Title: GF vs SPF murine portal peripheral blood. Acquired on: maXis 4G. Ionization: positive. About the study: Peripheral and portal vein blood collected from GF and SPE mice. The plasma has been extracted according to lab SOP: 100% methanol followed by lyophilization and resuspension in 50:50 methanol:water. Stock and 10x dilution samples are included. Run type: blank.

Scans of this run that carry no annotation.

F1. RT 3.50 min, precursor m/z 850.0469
165.939 / 12, 185.951 / 12, 216.956 / 10, 228.913 / 14, 247.007 / 12, 248.872 / 12, 249.012 / 12, 256.964 / 14, 306.060 / 13, 370.807 / 11, 388.988 / 10, 514.840 / 12, 516.631 / 11, 518.744 / 11, 622.019 / 11, 630.730 / 14, 644.018 / 12, 654.821 / 11, 675.979 / 14, 688.550 / 12, 808.001 / 100, 808.998 / 35

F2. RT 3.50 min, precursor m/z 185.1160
84.965 / 46, 97.969 / 81, 98.974 / 57, 111.987 / 32, 113.965 / 81, 114.966 / 70, 115.962 / 39, 116.971 / 35, 117.981 / 45, 139.991 / 33, 141.961 / 50, 142.962 / 100, 143.960 / 45, 159.970 / 59, 160.972 / 81, 161.970 / 76, 163.941 / 49, 164.986 / 40, 173.981 / 31, 178.987 / 30, 181.951 / 30, 185.116 / 57

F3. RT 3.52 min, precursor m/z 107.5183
77.004 / 21, 84.017 / 62, 86.008 / 36, 87.008 / 30, 88.933 / 21, 90.905 / 14, 93.022 / 100, 95.015 / 13, 96.011 / 25, 96.030 / 15, 97.001 / 17, 98.986 / 12, 102.028 / 15

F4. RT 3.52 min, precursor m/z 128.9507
78.014 / 19, 83.090 / 26, 84.044 / 23, 86.059 / 18, 87.003 / 27, 90.947 / 27, 97.972 / 20, 98.013 / 27, 100.901 / 25, 106.013 / 21, 106.987 / 20, 106.993 / 29, 111.043 / 17, 111.078 / 19, 112.956 / 23, 117.948 / 22, 118.942 / 34, 118.970 / 22, 119.018 / 39, 125.003 / 18, 126.042 / 25, 128.950 / 100

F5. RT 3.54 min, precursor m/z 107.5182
78.001 / 11, 83.012 / 13, 84.015 / 12, 86.007 / 62, 87.006 / 68, 88.932 / 24, 88.957 / 15, 89.937 / 10, 90.906 / 20, 93.021 / 100, 95.013 / 37, 96.011 / 36, 98.951 / 7, 102.028 / 13, 103.029 / 17

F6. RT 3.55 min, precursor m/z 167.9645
81.069 / 5, 82.982 / 4, 84.961 / 100, 89.062 / 6, 97.032 / 5, 98.968 / 5, 102.975 / 10, 105.963 / 5, 109.067 / 25, 113.966 / 5, 123.082 / 25, 125.062 / 5, 125.987 / 13, 126.938 / 5, 127.078 / 7, 128.954 / 7, 131.000 / 6, 143.999 / 34, 149.957 / 10, 155.982 / 12, 162.009 / 17, 167.964 / 13

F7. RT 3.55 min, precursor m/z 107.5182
75.011 / 57, 77.005 / 14, 77.999 / 18, 78.996 / 12, 80.931 / 17, 84.016 / 38, 85.016 / 17, 86.008 / 47, 87.003 / 79, 88.932 / 11, 89.056 / 8, 92.991 / 9, 93.023 / 100, 95.010 / 5, 96.010 / 29, 97.904 / 8, 97.953 / 16, 99.012 / 13, 100.947 / 13, 104.015 / 24

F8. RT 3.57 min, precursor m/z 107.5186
75.010 / 23, 77.002 / 36, 78.998 / 19, 82.980 / 15, 84.014 / 34, 86.007 / 100, 87.008 / 50, 87.114 / 18, 88.932 / 27, 89.941 / 23, 93.021 / 97, 95.012 / 71, 96.009 / 94, 105.035 / 30, 105.085 / 6

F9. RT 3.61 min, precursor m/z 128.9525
83.087 / 50, 93.021 / 65, 96.960 / 23, 97.065 / 28, 99.947 / 28, 109.077 / 28, 109.106 / 32, 111.968 / 28, 112.083 / 26, 113.058 / 24, 115.948 / 21, 117.008 / 22, 117.941 / 10, 117.988 / 34, 118.951 / 46, 120.025 / 15, 124.048 / 42, 128.952 / 100

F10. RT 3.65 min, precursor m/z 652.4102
87.046 / 17, 113.961 / 15, 133.089 / 50, 165.975 / 17, 177.109 / 16, 197.007 / 20, 237.065 / 18, 391.229 / 19, 412.772 / 16, 442.663 / 18, 489.596 / 15, 492.885 / 16, 495.199 / 15, 497.858 / 15, 534.339 / 15, 548.437 / 17, 594.697 / 15, 635.387 / 18, 637.397 / 18, 649.808 / 19, 650.298 / 19, 652.418 / 100

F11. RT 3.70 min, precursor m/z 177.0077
103.026 / 16, 119.922 / 13, 124.979 / 14, 128.031 / 16, 131.002 / 100, 132.961 / 36, 133.931 / 15, 135.927 / 15, 137.964 / 22, 140.005 / 14, 140.025 / 15, 141.097 / 13, 143.039 / 12, 144.035 / 17, 149.011 / 90, 150.017 / 12, 150.979 / 20, 164.985 / 36, 166.060 / 19, 167.024 / 80, 174.968 / 12, 177.011 / 44

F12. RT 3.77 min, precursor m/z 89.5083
78.000 / 14, 87.005 / 100

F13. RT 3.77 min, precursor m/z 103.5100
80.015 / 18, 81.997 / 27, 84.962 / 17, 88.024 / 97, 89.026 / 24, 90.022 / 16, 90.950 / 20, 91.002 / 100, 91.999 / 41, 92.998 / 25, 97.030 / 54, 98.030 / 22, 99.021 / 17, 100.006 / 41, 101.006 / 15

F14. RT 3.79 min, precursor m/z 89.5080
78.000 / 12, 86.008 / 5, 87.005 / 100

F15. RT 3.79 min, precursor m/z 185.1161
90.949 / 22, 97.971 / 54, 109.067 / 21, 113.967 / 39, 114.967 / 33, 116.973 / 22, 123.080 / 22, 127.095 / 17, 128.941 / 18, 128.961 / 26, 131.975 / 31, 132.970 / 17, 141.961 / 32, 142.961 / 76, 143.960 / 73, 159.972 / 35, 160.969 / 61, 161.972 / 81, 163.117 / 49, 164.986 / 30, 181.953 / 37, 185.115 / 100

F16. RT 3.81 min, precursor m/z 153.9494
83.089 / 6, 95.088 / 7, 97.068 / 11, 108.961 / 12, 109.103 / 11, 109.960 / 100, 110.106 / 8, 110.963 / 7, 111.084 / 7, 113.946 / 13, 113.964 / 40, 125.110 / 7, 127.968 / 10, 128.985 / 10, 130.975 / 6, 131.975 / 26, 133.047 / 7, 133.067 / 7, 136.082 / 8, 143.012 / 12, 149.964 / 6, 150.971 / 6

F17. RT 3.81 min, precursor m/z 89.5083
78.000 / 16, 82.998 / 5, 87.005 / 100

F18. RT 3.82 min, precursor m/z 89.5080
78.001 / 20, 82.999 / 5, 87.005 / 100

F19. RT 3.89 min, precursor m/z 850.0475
103.029 / 18, 157.960 / 11, 236.961 / 12, 276.992 / 11, 290.742 / 13, 431.927 / 12, 451.954 / 17, 454.922 / 12, 475.685 / 13, 479.069 / 12, 508.857 / 14, 540.008 / 20, 557.474 / 12, 613.355 / 12, 617.785 / 12, 622.058 / 16, 663.006 / 12, 785.386 / 12, 807.999 / 100, 809.001 / 25, 848.374 / 14, 850.040 / 13

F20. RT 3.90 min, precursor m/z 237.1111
84.963 / 16, 113.961 / 14, 123.040 / 30, 131.001 / 30, 131.922 / 19, 134.904 / 38, 146.976 / 16, 149.014 / 18, 152.042 / 14, 154.936 / 26, 159.973 / 16, 164.984 / 39, 172.949 / 14, 173.139 / 16, 177.013 / 28, 177.171 / 14, 180.993 / 14, 195.962 / 21, 202.104 / 16, 214.917 / 27, 215.920 / 29, 237.111 / 100

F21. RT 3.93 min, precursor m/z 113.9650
81.999 / 2, 82.998 / 1, 90.950 / 24, 91.003 / 11, 92.002 / 7, 97.066 / 1, 99.008 / 1, 99.020 / 1, 100.007 / 9, 100.945 / 4, 101.007 / 2, 103.012 / 2, 104.007 / 1, 108.959 / 2, 109.012 / 1, 111.967 / 1, 113.965 / 100

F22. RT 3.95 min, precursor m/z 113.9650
81.998 / 3, 82.998 / 1, 90.949 / 21, 91.002 / 14, 92.001 / 8, 97.969 / 1, 99.010 / 1, 100.007 / 5, 100.945 / 3, 101.008 / 4, 102.009 / 1, 103.012 / 2, 104.014 / 1, 108.960 / 1, 112.018 / 2, 113.965 / 100

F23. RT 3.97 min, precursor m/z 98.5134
78.000 / 12, 82.998 / 6, 87.005 / 100, 95.014 / 5, 96.011 / 87

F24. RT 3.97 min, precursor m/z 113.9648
79.998 / 1, 81.996 / 4, 82.994 / 3, 86.992 / 1, 87.005 / 2, 89.964 / 1, 90.000 / 2, 90.949 / 32, 91.003 / 13, 92.001 / 11, 93.019 / 2, 99.009 / 2, 100.007 / 9, 100.945 / 8, 101.007 / 7, 103.009 / 3, 104.015 / 2, 108.018 / 2, 108.960 / 4, 109.008 / 1, 111.963 / 1, 113.965 / 100

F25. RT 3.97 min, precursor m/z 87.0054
84.018 / 93, 87.004 / 100

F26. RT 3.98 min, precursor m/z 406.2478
133.088 / 60, 164.909 / 34, 164.987 / 100, 181.031 / 34, 188.004 / 37, 227.955 / 34, 228.949 / 40, 231.116 / 40, 252.862 / 38, 270.006 / 36, 274.932 / 42, 281.986 / 39, 300.077 / 38, 330.987 / 38, 337.045 / 36, 345.902 / 35, 350.971 / 39, 366.889 / 42, 373.106 / 36, 377.004 / 37, 379.145 / 45, 399.716 / 47

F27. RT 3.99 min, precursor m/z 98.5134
78.001 / 14, 87.005 / 100, 96.011 / 73, 97.009 / 4

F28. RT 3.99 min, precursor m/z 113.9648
81.998 / 6, 82.021 / 2, 82.996 / 3, 83.064 / 2, 90.949 / 35, 91.001 / 12, 92.002 / 10, 99.008 / 2, 100.008 / 7, 100.944 / 4, 101.007 / 6, 108.960 / 6, 109.012 / 2, 113.964 / 100

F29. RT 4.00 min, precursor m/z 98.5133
78.000 / 16, 82.998 / 4, 86.007 / 5, 87.006 / 100, 96.010 / 67, 97.011 / 7

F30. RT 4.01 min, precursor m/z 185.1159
84.959 / 18, 97.970 / 55, 98.971 / 27, 113.965 / 29, 114.960 / 40, 116.951 / 29, 117.959 / 29, 117.980 / 59, 123.080 / 17, 127.975 / 19, 128.954 / 16, 131.976 / 38, 139.115 / 18, 141.033 / 16, 141.958 / 28, 142.961 / 31, 159.970 / 46, 160.975 / 63, 161.972 / 41, 163.116 / 94, 181.953 / 43, 185.118 / 100
